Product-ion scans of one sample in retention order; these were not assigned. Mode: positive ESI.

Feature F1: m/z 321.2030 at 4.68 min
**main peaks (over 20%)** 319.1845, 321.2033
**other peaks (up to 20%)** 147.0782, 215.0230, 225.1486, 238.1118, 261.0770, 270.6966, 275.2001, 311.1550

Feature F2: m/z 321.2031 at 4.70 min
**main peaks (over 20%)** 321.2040
**other peaks (up to 20%)** 137.0548, 156.8325, 197.0136, 211.9947, 215.0215, 223.1698, 224.2379, 301.9061, 319.1849

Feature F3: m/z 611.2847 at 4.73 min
**main peaks (over 20%)** 365.1342
**other peaks (up to 20%)** 235.1091, 269.1413, 269.1735, 319.2204, 337.1006, 489.6887, 523.5067, 549.2321, 552.9265

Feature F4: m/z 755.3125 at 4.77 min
**main peaks (over 20%)** 755.3203
**other peaks (up to 20%)** 131.0821, 169.1013, 253.1565, 395.1762, 515.2233, 635.2772, 695.2763, 696.2761, 711.9518

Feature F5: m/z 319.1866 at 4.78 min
**main peaks (over 20%)** 319.1866
**other peaks (up to 20%)** 150.0638, 157.0457, 159.1160, 164.9279, 179.1034, 226.9814, 247.0873, 262.1412, 317.1679

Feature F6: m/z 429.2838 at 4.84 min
**main peaks (over 20%)** 429.2835
**other peaks (up to 20%)** 150.0700, 172.0492, 237.1112, 309.0966, 362.9265, 375.3267, 426.2211, 427.1753, 427.2123

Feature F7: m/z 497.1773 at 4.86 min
**main peaks (over 20%)** 497.1729
**other peaks (up to 20%)** 138.0945, 153.0900, 226.1237, 261.1190, 277.0863, 365.1332, 415.0199, 464.3794, 479.3345

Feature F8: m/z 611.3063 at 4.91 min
**main peaks (over 20%)** 611.3074
**other peaks (up to 20%)** 126.1044, 131.0688, 221.1256, 337.0704, 401.2853, 423.2035, 437.2176, 456.1284, 609.3553

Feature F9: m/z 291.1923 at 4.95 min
**main peaks (over 20%)** 291.1952
**other peaks (up to 20%)** 97.0644, 97.1000, 109.1034, 113.9837, 120.9956, 121.0988, 149.1045, 174.1353, 257.1593

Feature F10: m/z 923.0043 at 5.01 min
**main peaks (over 20%)** 247.9340, 677.9752, 789.9877, 923.0114
**other peaks (up to 20%)** 319.9318, 321.9257, 453.9480, 565.9651, 678.9779, 790.9941

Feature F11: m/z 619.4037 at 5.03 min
**main peaks (over 20%)** 415.2288, 599.3360, 619.4020
**other peaks (up to 20%)** 107.0849, 123.0813, 171.0986, 245.1358, 429.2558, 441.2917, 503.7212

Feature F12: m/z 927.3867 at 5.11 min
**main peaks (over 20%)** 923.0143, 924.0141, 927.3879
**other peaks (up to 20%)** 247.9295, 321.9275, 677.9731, 790.9854, 867.3588, 922.8995, 925.0146

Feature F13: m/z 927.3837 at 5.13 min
**main peaks (over 20%)** 923.0152, 924.0130, 927.3846
**other peaks (up to 20%)** 209.1342, 247.9340, 319.9358, 568.2623, 790.9970, 807.3502, 867.3632

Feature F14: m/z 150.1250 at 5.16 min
**main peaks (over 20%)** 150.1270
**other peaks (up to 20%)** 93.0693, 105.0352, 106.0375, 121.1030, 130.9992, 134.0944, 135.1045, 136.1013

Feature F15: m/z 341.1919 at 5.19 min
**main peaks (over 20%)** 163.0773, 339.1130, 341.1920
**other peaks (up to 20%)** 127.1122, 135.9996, 203.0981, 251.9787, 269.1413, 303.1953, 339.3332

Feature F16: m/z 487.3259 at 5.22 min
**main peaks (over 20%)** 487.3208
**other peaks (up to 20%)** 197.0068, 217.0800, 255.1475, 342.1541, 371.0453, 431.2896, 461.6680, 472.3096, 485.2744

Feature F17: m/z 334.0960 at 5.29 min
**main peaks (over 20%)** 149.0592
**other peaks (up to 20%)** 105.0333, 150.0628, 179.0011, 197.0123, 215.0222, 334.0957

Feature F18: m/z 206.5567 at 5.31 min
**main peaks (over 20%)** 105.0327, 179.0013, 195.0509, 197.0131, 204.0537
**other peaks (up to 20%)** 95.0471, 117.0000, 150.9869, 165.1167, 195.0263

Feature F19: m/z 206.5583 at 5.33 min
**main peaks (over 20%)** 105.0338, 204.0550
**other peaks (up to 20%)** 81.0324, 124.0818, 150.9858, 165.1123, 178.9989, 188.9529, 195.0493, 197.0112

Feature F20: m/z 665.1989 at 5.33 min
**main peaks (over 20%)** 337.1040, 353.0756, 373.2256
**other peaks (up to 20%)** 337.1995, 338.1106, 339.1097, 354.0794, 355.2178, 369.1953, 391.2390

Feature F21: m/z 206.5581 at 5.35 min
**main peaks (over 20%)** 105.0337, 195.0509, 197.0108
**other peaks (up to 20%)** 78.0382, 106.0338, 160.9891, 164.1111, 166.0991, 178.9981, 186.0441

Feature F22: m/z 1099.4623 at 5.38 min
**main peaks (over 20%)** 337.1106, 1099.4592
**other peaks (up to 20%)** 131.0854, 234.1458, 417.2477, 859.3867, 860.3686, 919.4039, 980.4161, 1039.4293

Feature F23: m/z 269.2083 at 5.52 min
**main peaks (over 20%)** 269.2067
**other peaks (up to 20%)** 101.0873, 138.9684, 158.9110, 179.0475, 227.1542, 231.1053, 235.2085, 240.1096, 249.0580

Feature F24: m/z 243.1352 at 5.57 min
**main peaks (over 20%)** 243.1337
**other peaks (up to 20%)** 85.0993, 97.1049, 109.0984, 131.0029, 149.0962, 161.1265, 220.9411

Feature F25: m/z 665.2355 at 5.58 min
**main peaks (over 20%)** 337.1048, 351.1198, 352.1245
**other peaks (up to 20%)** 337.0341, 338.1040, 347.0403, 357.1006, 388.1701, 424.2101, 663.3328

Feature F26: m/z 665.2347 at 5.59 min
**main peaks (over 20%)** 337.1049, 351.1211
**other peaks (up to 20%)** 337.0373, 338.1093, 352.1231, 353.1257, 663.3922

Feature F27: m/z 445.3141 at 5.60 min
**main peaks (over 20%)** 445.3135
**other peaks (up to 20%)** 117.0658, 165.0540, 169.1020, 177.0529, 181.0932, 268.1849, 336.1021, 392.2563, 423.9850

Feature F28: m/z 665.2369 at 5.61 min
**main peaks (over 20%)** 337.1052, 351.1191, 352.1249
**other peaks (up to 20%)** 335.1270, 338.1082, 339.1109, 351.0638, 353.1240, 649.7410, 663.4203

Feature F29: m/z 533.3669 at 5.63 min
**main peaks (over 20%)** 531.3681, 533.3718
**other peaks (up to 20%)** 242.2916, 303.0602, 312.0486, 313.2256, 335.0585, 367.0197, 380.3293, 531.2749

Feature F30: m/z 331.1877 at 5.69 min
**main peaks (over 20%)** 149.0602, 331.1900
**other peaks (up to 20%)** 142.9432, 149.1335, 150.0621, 163.0763, 165.0907, 284.9159, 289.1510, 290.1652

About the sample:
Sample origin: Homo sapiens
MS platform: maXis
Material: feces
Title: Danone fermentation study
